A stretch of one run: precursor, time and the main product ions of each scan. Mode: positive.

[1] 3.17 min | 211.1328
175.1116:28 157.1010:36 147.1166:100 123.1169:39 121.1012:34 119.0856:60 105.0701:46 91.0546:39 81.0703:90 67.0548:35

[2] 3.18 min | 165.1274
165.1273:100 147.1167:83 142.9668:30 121.1013:57 119.0857:42 115.9642:30 107.0858:23 105.0701:39 93.0702:25 81.0704:43

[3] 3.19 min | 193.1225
193.1220:70 175.1117:100 157.1010:69 147.1167:89 133.1011:61 133.0284:47 119.0856:37 105.0700:36 91.0545:33 81.0702:27

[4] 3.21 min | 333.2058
315.1953:100 201.1268:48 159.1170:47 157.1010:48 135.0805:53 133.1010:53 121.1012:73 119.0858:54 107.0857:56 95.0858:51

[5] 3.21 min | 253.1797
253.1789:45 189.1634:61 177.1635:56 149.1322:27 133.1011:36 121.1011:29 109.1014:50 107.0856:35 95.0858:100 81.0703:40

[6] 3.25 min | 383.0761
383.0757:100 368.0522:13 205.0491:5 192.0411:13 191.0336:57 179.0336:48 177.0542:14 163.0385:14 149.0230:4 68.9976:7

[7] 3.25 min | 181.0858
181.0856:100 174.9848:2 163.0751:10 148.0516:19 139.0753:3 138.0675:4 137.0595:4 121.1014:3 121.0648:2 93.0702:2

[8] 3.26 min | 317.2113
317.2102:50 299.2004:100 253.1956:44 171.1166:46 145.1009:42 133.1014:48 121.1014:44 119.0855:42 107.0855:43 95.0858:61

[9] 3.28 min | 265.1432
265.1429:100 219.1375:16 201.1272:5 191.1426:11 175.1479:17 173.1322:39 133.1011:5 131.0850:5 119.0855:15 105.0700:8

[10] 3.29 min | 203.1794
203.1792:100 161.1323:35 147.1166:86 133.1010:62 119.0855:48 117.0698:25 109.1014:42 105.0700:55 95.0857:51 81.0703:25

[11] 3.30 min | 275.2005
275.2005:100 147.1166:63 133.1010:88 119.0856:78 105.0700:64 95.0858:36 93.0703:38 91.0546:43 81.0703:38 67.0547:40

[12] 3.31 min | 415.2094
415.2079:100 377.0503:7 357.6866:6 355.1866:11 311.2126:7 296.7143:5 243.2784:6 212.8510:8 114.0915:29 66.0644:7

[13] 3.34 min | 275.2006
275.2001:69 147.1167:59 133.1011:100 119.0856:65 107.0858:37 105.0701:70 95.0859:35 93.0702:38 91.0546:44 81.0703:44

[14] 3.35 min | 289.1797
289.1795:38 271.1691:36 243.1739:30 191.1062:16 187.1116:28 173.0957:10 159.1165:30 145.1010:11 137.0596:100 81.0702:14

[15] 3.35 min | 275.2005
275.2003:86 147.1167:67 133.1011:100 119.0856:61 107.0857:34 105.0701:77 95.0859:33 93.0702:37 91.0546:43 81.0703:41

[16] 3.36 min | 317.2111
240.1827:37 239.1791:100 229.1218:38 212.1186:33 211.1118:34 197.1323:64 183.1165:51 97.1014:53 95.0858:36 55.0549:54

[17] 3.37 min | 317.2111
299.1999:24 253.1949:29 239.1790:100 229.1221:36 211.1114:26 197.1322:51 183.1168:38 157.1011:25 97.1014:41 55.0549:41

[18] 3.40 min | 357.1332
325.1066:36 307.0965:19 297.1118:54 279.1014:18 266.0894:8 265.0856:100 237.0910:12 205.0855:10 161.0596:56 137.0596:8

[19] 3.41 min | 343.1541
311.1270:62 297.1117:23 293.1169:43 265.1213:15 265.0857:58 261.0902:17 175.0752:41 163.0753:22 161.0595:100 137.0596:18

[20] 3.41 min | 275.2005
275.2003:100 159.1166:31 147.1166:80 133.1012:74 119.0856:83 107.0857:33 105.0702:75 93.0702:37 91.0546:47 81.0703:42

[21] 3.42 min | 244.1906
226.1807:65 180.1745:100 163.1478:56 147.1168:18 121.1014:20 107.0855:42 97.1012:20 95.0857:34 83.0858:43 81.0701:45

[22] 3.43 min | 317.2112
299.2001:23 215.1427:24 147.1167:30 133.1010:26 123.0805:63 119.0856:34 111.0806:100 111.0443:24 107.0857:27 95.0858:28

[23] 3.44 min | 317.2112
159.1166:25 147.1167:29 145.1011:22 133.1011:25 123.0805:64 121.1013:22 119.0856:36 111.0806:100 107.0857:29 95.0858:29

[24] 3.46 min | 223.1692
223.1687:100 205.1588:59 165.1272:57 147.1166:91 137.1324:57 121.1012:93 107.0857:70 95.0859:79 81.0703:71 69.0705:72

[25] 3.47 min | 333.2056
333.2032:100 315.1937:19 185.1326:13 171.1164:20 137.0966:17 133.1010:27 121.1010:11 107.0857:21 93.0703:12 81.0702:12

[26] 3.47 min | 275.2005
275.2006:100 147.1166:71 145.1012:39 133.1012:94 119.0856:79 105.0701:77 95.0859:44 93.0700:32 91.0546:46 81.0703:42

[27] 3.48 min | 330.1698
330.1705:9 312.1589:95 294.1484:100 254.1171:8 252.1012:21 202.0857:8 174.0546:18 162.0547:34 121.1015:10 63.9665:20

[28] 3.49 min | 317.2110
317.2104:100 299.2001:30 273.1850:37 247.1696:28 215.1428:33 175.1118:38 151.1116:33 123.0805:38 119.0854:31 111.0805:45

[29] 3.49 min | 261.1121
261.1081:5 233.0804:8 202.0941:6 201.0907:100 191.0701:8 173.0959:10 158.0723:20 141.0698:4 128.0621:3 109.0647:5

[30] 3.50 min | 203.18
203.1793:100 175.1480:25 147.1166:71 133.1011:37 119.0855:38 109.1013:38 107.0857:35 105.0700:38 95.0858:53 81.0703:30

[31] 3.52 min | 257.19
257.1896:48 215.1795:13 199.1479:100 183.1169:8 157.1009:18 145.1009:8 143.0853:28 95.0857:12 81.0703:10 69.0704:7

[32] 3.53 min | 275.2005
275.2005:67 257.1902:70 229.1944:60 199.1479:100 159.1165:47 133.1010:59 119.0856:48 107.0855:43 105.0700:68 95.0859:46

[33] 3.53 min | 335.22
239.1793:25 165.0907:100 133.1012:48 121.1012:29 119.0855:74 109.1013:39 107.0858:42 105.0702:39 95.0858:27 93.0700:26

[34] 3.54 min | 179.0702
179.0703:28 174.9843:2 162.0628:4 161.0594:100 155.9744:3 151.0751:8 134.9560:2 133.0647:43 119.0858:2 105.0700:7

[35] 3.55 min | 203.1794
203.1793:100 161.1323:27 147.1167:83 133.1011:45 119.0857:46 109.1014:40 107.0857:34 105.0702:39 95.0858:57 81.0703:34

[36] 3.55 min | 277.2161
277.2159:60 135.1167:45 121.1013:46 107.0857:66 95.0858:48 93.0702:100 81.0703:65 79.0547:53 71.0860:36 67.0548:54

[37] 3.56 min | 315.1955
298.1881:9 297.1846:100 269.1894:6 255.1739:11 253.1586:7 213.1271:42 195.1166:6 185.1323:20 171.1166:46 133.1010:5

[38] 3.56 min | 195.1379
195.1377:27 149.1322:26 135.1167:77 133.1011:49 107.0858:38 95.0858:43 93.0702:61 81.0703:100 79.0546:27 67.0548:47

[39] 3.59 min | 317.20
299.1912:25 298.1881:100 256.1779:10 254.1620:8 214.1307:36 213.1271:13 186.1358:17 185.1324:9 172.1201:40 171.1167:22

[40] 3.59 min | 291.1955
291.1949:100 273.1841:58 245.1895:60 135.0804:88 109.0651:54 107.0857:91 95.0857:46 93.0702:65 81.0704:74 67.0547:47

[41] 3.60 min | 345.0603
345.0600:75 331.0399:8 330.0365:96 329.0285:6 315.0132:12 314.0393:12 313.0338:100 312.0268:4 301.0338:3 285.0389:12

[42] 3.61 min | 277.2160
277.2156:61 135.1167:51 121.1012:41 109.1014:31 107.0857:58 95.0859:48 93.0702:100 81.0703:54 79.0547:46 67.0548:49

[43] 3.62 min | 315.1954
298.1884:8 297.1844:100 256.1802:4 255.1753:8 253.1582:8 213.1272:44 195.1161:9 185.1321:23 171.1165:49 157.1008:5

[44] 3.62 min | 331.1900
331.1861:43 313.1799:49 271.1689:43 187.1119:43 175.0756:62 163.0748:39 161.0590:43 151.1115:100 147.0800:42 83.0494:50

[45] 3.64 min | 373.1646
285.1116:38 267.1014:22 253.1221:48 253.0858:27 221.0956:25 221.0601:24 189.0907:48 157.0645:29 151.0752:60 137.0596:100

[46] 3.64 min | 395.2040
395.2041:63 311.1168:52 182.1537:14 98.0967:100

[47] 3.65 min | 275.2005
275.2002:79 147.1168:56 145.1009:30 133.1011:100 131.0855:30 119.0856:74 107.0856:30 105.0701:73 91.0545:39 81.0703:52

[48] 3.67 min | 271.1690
271.1691:100 229.1220:74 225.1632:43 215.1063:83 189.0906:44 175.0751:46 173.1322:46 119.0856:61 109.1013:62 95.0858:84

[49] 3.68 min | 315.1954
315.1950:15 297.1844:100 255.1737:17 213.1271:53 185.1325:27 171.1165:50 157.1012:20 119.0855:15 107.0856:14 95.0860:14

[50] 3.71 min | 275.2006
275.1989:93 147.1167:62 133.1010:100 119.0855:89 107.0857:40 105.0700:75 95.0857:46 93.0702:48 91.0547:50 81.0703:58

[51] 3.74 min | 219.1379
219.1376:100 201.1271:16 191.1064:16 173.1319:9 173.0959:17 159.1166:14 145.1009:12 121.0285:9 107.0856:9 107.0492:22

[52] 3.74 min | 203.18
203.1791:100 161.1323:29 147.1166:79 133.1010:42 119.0856:31 109.1014:31 107.0856:26 105.0701:41 95.0858:49 81.0703:34

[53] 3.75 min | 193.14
193.1414:11 120.0524:14 119.0491:100 100.0759:7 72.0449:4

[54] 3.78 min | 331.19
331.1856:55 295.1695:27 229.1225:46 211.1118:25 203.1061:39 201.1273:30 189.0901:35 175.0750:100 151.1116:79 83.0495:23

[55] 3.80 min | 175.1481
175.1479:100 147.1166:15 133.1011:65 119.0856:61 107.0856:9 105.0701:31 95.0858:14 93.0701:7 91.0545:7 81.0703:15

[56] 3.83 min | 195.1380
135.1167:63 133.1010:43 107.0858:50 95.0857:54 93.0702:75 91.0545:35 81.0703:100 81.0339:78 79.0546:41 67.0548:56

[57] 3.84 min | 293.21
293.2103:69 163.1115:44 149.0960:26 107.0857:28 95.0857:28 95.0494:100 93.0702:26 81.0703:35 67.0548:29 55.0548:27

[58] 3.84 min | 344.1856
327.1771:10 326.1747:100 309.1681:10 308.1642:100 268.1330:11 266.1174:17 216.1014:9 202.0859:7 188.0705:18 176.0704:36

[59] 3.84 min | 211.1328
119.0856:22 95.0495:36 91.0546:26 83.0859:37 83.0496:44 81.0703:29 81.0339:100 79.0547:23 67.0548:21 55.0549:23

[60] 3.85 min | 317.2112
299.2003:71 281.1895:90 257.1895:88 253.1944:68 197.1322:81 183.1167:65 109.1014:67 109.0650:86 95.0858:100 55.0549:77

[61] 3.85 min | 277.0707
277.0703:75 263.0504:6 262.0469:100 247.0235:30 244.0364:10 233.0442:7 229.0130:8 219.0286:16 216.0415:41 188.0466:7

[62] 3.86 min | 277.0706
277.0703:71 263.0502:25 262.0470:100 247.0235:32 244.0364:11 229.0129:9 219.0285:18 217.0452:11 216.0415:44 188.0467:9

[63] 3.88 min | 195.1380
195.1380:28 135.1167:55 133.1011:38 107.0857:30 95.0858:48 93.0702:67 81.0703:100 81.0339:60 79.0547:32 67.0548:54

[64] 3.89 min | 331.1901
285.1848:76 271.1691:48 267.1739:49 243.1741:49 243.1379:52 239.1792:86 225.1635:100 215.1062:40 197.1324:85 183.1167:97

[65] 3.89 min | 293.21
293.2105:62 151.1116:100 109.1014:19 107.0857:22 95.0858:32 95.0495:38 93.0702:24 81.0703:23 71.0861:23 67.0548:25

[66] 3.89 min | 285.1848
285.1846:10 267.1742:15 239.1792:100 225.1636:31 197.1323:53 187.1115:11 183.1167:52 169.1010:27 155.0853:13 71.0860:8

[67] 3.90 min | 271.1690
271.1690:66 243.1741:32 225.1635:99 187.1115:30 185.1321:30 184.1245:100 183.1166:48 169.1011:36 157.1010:47 143.0854:55

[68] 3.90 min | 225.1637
225.1636:100 210.1400:7 197.1322:19 196.1246:9 184.1243:11 183.1167:31 170.1088:16 169.1011:16 168.0932:6 155.0854:13

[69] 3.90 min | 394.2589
350.1764:4 333.2031:4 311.1178:46 252.7547:4 182.1540:14 98.0967:100

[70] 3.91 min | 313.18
313.1788:31 271.1693:32 267.1742:64 243.1739:44 239.1791:100 226.1346:35 225.1632:73 225.1277:71 197.1324:45 183.1168:68

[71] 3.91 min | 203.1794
203.1793:100 161.1324:25 147.1167:58 133.1011:36 119.0856:57 109.1014:48 107.0858:37 105.0701:34 95.0859:63 81.0703:23

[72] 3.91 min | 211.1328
105.0701:24 95.0494:39 91.0545:27 83.0859:42 83.0495:47 81.0703:37 81.0339:100 79.0547:25 67.0548:27 55.0549:24

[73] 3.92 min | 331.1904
285.1845:57 267.1741:35 243.1743:38 239.1791:71 225.1635:86 197.1321:77 187.1114:34 184.1219:36 183.1166:100 121.1012:35

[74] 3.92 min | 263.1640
189.1636:6 161.0959:7 147.1166:6 147.0803:10 133.1011:11 123.0441:100 95.0858:7 81.0703:8 69.0704:7 67.0548:8

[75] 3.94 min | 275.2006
275.2003:100 147.1167:72 133.1012:97 119.0857:89 107.0857:41 105.0702:95 95.0859:39 93.0702:39 91.0547:52 81.0704:47

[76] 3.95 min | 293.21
293.2105:53 151.1116:100 119.0858:19 107.0857:23 95.0859:38 95.0495:36 93.0702:26 81.0704:32 71.0860:24 67.0548:25

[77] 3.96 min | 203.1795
203.1792:100 161.1323:25 147.1166:55 133.1011:30 119.0856:47 109.1013:51 107.0857:31 105.0701:31 95.0858:59 81.0703:29

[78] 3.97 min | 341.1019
341.1015:100 327.0815:3 326.0779:23 299.0911:5 281.0807:4 253.0855:10 233.0437:4 205.0126:6 122.0727:6 121.0649:11

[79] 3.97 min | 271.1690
271.1688:97 229.1220:100 228.1144:47 225.1636:60 215.1063:89 189.0908:52 175.0751:55 119.0855:49 109.1013:53 95.0858:93

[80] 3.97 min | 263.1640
161.0959:9 147.1165:7 147.0803:12 133.1011:12 123.0441:100 95.0858:10 93.0702:8 81.0703:8 69.0704:7 67.0548:8

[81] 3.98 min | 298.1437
256.1328:3 239.1256:6 238.1224:77 176.1066:3 134.0964:8 122.0601:23 117.0700:74 105.0337:100 91.0545:6 79.0547:5

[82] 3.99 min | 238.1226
238.1223:84 122.0600:35 118.0733:5 117.0699:100 106.0370:4 105.0336:86 91.0544:2 79.0547:10

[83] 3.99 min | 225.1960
225.1958:100 197.1316:2 183.1165:5 169.1013:3 143.1178:21 101.1154:3 100.1123:83 83.0859:14 61.0402:10 55.0547:3

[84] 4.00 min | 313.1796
296.1368:5 295.1328:62 268.1410:9 267.1376:100 225.0910:4 175.0749:5 109.1011:5 105.0337:19 95.0859:4 60.0451:4

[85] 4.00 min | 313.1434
296.1360:6 295.1328:61 268.1411:9 267.1377:100 225.0898:3 175.0753:5 121.1012:3 109.1016:4 105.0337:16 60.0451:6

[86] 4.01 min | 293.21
293.2095:90 275.1993:45 151.1114:68 133.1012:42 119.0856:75 95.0857:67 95.0495:74 93.0701:51 81.0703:100 67.0549:52

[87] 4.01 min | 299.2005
299.2001:100 271.2050:41 215.1429:34 201.1271:31 187.1479:57 173.1324:37 173.0959:88 147.0804:30 109.1013:33 95.0858:31

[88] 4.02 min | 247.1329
247.1323:35 229.1219:20 211.1115:100 187.1116:21 183.1168:34 169.1011:60 163.0754:21 135.0803:28 123.0804:31 107.0857:19

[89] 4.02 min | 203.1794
203.1794:100 161.1325:28 147.1166:72 133.1012:38 119.0856:45 109.1014:45 107.0858:32 105.0701:47 95.0859:59 81.0703:40

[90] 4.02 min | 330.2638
158.1172:12 155.1429:34 142.0863:39 95.0858:22 85.1016:13 81.0703:23 80.0500:12 71.0861:21 60.0450:100 57.0705:13

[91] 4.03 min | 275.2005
275.2001:89 159.1162:30 147.1167:80 133.1010:100 119.0856:69 107.0857:32 105.0700:84 95.0856:31 91.0545:42 81.0702:41

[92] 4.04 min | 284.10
284.0994:100 269.0760:20 268.0726:63 267.0652:2 240.0730:2 239.0697:8 238.0619:1 105.0336:6

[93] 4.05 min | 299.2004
299.2001:100 239.1788:49 197.1326:50 183.1170:37 173.0959:46 159.1167:30 133.1011:39 119.0857:38 107.0858:31 95.0857:34

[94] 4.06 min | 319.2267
159.1169:54 135.1170:86 133.1013:55 121.1011:63 119.0856:68 109.1013:100 107.0858:72 95.0859:73 93.0703:58 81.0704:53

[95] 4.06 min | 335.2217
239.1788:23 165.0909:100 161.0961:22 133.1012:43 121.1013:39 119.0856:77 109.1014:34 107.0858:42 105.0702:51 93.0703:30

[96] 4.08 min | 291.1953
145.1009:53 135.0804:79 131.0851:54 119.0856:65 109.0651:55 93.0702:52 91.0547:64 81.0704:58 67.0547:52 57.0342:100

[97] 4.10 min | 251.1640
251.1639:100 207.1383:5 187.1481:17 163.0751:12 147.1169:7 133.1011:11 123.1168:12 119.0856:63 105.0337:5 95.0858:5

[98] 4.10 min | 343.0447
343.0444:100 329.0243:7 328.0208:94 327.0133:6 314.0368:4 313.0333:57 312.9975:6 312.0262:6 285.0389:17 240.2319:7

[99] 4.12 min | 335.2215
335.2194:100 165.0911:49 133.1008:45 121.1014:32 119.0855:62 109.1016:40 107.0857:41 105.0701:39 95.0858:29 93.0703:29

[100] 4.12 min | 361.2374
255.2105:60 199.1479:62 189.1271:100 185.1323:71 173.1324:46 171.1166:59 161.1323:75 147.0803:70 119.0856:63 95.0858:65

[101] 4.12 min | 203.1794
203.1793:100 147.1167:53 133.1011:27 121.1012:23 119.0856:22 109.1014:37 107.0857:32 105.0701:23 95.0858:58 81.0703:24

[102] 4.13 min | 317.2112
201.1633:82 199.1481:63 185.1325:58 173.1322:67 171.1167:66 159.1166:74 147.1167:100 133.1010:63 119.0856:100 107.0858:59

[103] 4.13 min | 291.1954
291.1951:46 147.0804:82 145.1011:51 131.0854:43 119.0857:100 107.0858:54 81.0704:82 79.0546:55 63.9379:44 55.0549:49

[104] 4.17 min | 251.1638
251.1635:100 187.1478:12 177.1631:14 133.1008:6 123.1167:18 121.1012:8 119.0855:24 109.1012:6 95.0857:7 81.0702:6

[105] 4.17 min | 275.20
275.1996:92 147.1166:63 145.1009:34 133.1010:100 119.0854:74 107.0856:42 105.0699:84 93.0702:35 91.0544:43 81.0703:39

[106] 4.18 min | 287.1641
241.1591:39 203.1067:98 189.0910:100 175.1116:83 159.1170:40 157.1010:56 119.0855:39 107.0857:44 105.0701:45 69.0341:38

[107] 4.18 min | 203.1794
203.1792:100 147.1165:38 133.1011:22 121.1012:18 119.0855:19 109.1013:36 107.0857:30 105.0700:18 95.0858:58 81.0703:18

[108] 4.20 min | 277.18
137.0596:100 135.1167:21 121.1012:22 107.0857:28 95.0858:26 93.0702:45 81.0703:41 79.0547:24 69.0704:18 67.0548:26

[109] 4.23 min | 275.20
275.2000:95 147.1166:67 133.1010:100 119.0855:79 107.0856:42 105.0701:85 95.0858:39 93.0701:41 91.0545:46 81.0703:60

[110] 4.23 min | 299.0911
299.0908:28 257.0803:38 227.0695:5 178.0581:5 177.0543:99 175.0392:6 150.0628:5 149.0594:100 135.0438:19 64.9510:5

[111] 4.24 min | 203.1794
203.1792:100 161.1322:21 147.1166:51 133.1011:27 119.0856:28 109.1012:39 107.0857:29 105.0701:22 95.0858:57 81.0703:23

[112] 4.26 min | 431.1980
431.1972:81 314.1474:6 313.1443:50 237.1130:21 221.0901:7 220.0867:100 195.0914:9 119.0603:2

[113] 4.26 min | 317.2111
299.2003:28 199.1115:45 171.1167:32 147.1165:28 133.1011:35 127.0756:31 123.0805:62 119.0856:39 111.0806:100 95.0858:29

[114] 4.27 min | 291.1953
145.1012:44 135.0804:100 131.0857:63 119.0856:42 117.0699:48 109.0649:51 107.0858:40 93.0704:42 81.0703:52 79.0546:46

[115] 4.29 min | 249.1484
249.1486:34 231.1378:63 213.1274:24 203.1429:46 189.1272:100 185.1322:49 171.1169:18 161.1322:24 145.1011:35 131.0855:28

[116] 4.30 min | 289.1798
289.1794:100 271.1691:14 233.1532:9 159.0803:28 147.0803:8 135.0804:12 119.0856:13 107.0856:7 67.0548:9 57.0342:22

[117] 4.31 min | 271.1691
271.1691:70 185.0958:12 173.0959:8 160.0838:7 159.0802:100 135.0802:9 119.0856:9 109.1012:9 81.0703:8 67.0547:9

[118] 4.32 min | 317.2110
317.2105:39 299.2006:100 271.2057:49 173.0959:56 147.0805:38 133.1012:45 123.0805:43 121.0649:50 109.1013:41 107.0858:41

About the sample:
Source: Euphorbiaceae
Acquired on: Q-Exactive Plus
Study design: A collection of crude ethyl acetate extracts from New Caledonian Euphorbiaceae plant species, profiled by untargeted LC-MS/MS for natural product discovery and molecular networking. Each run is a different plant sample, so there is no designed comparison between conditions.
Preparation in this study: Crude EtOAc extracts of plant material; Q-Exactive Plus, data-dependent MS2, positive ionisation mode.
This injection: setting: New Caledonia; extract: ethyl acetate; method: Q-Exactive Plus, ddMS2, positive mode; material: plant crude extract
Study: New Caledonian Euphorbiaceae part1
Keywords: euphorbiaceae, new-caledonia
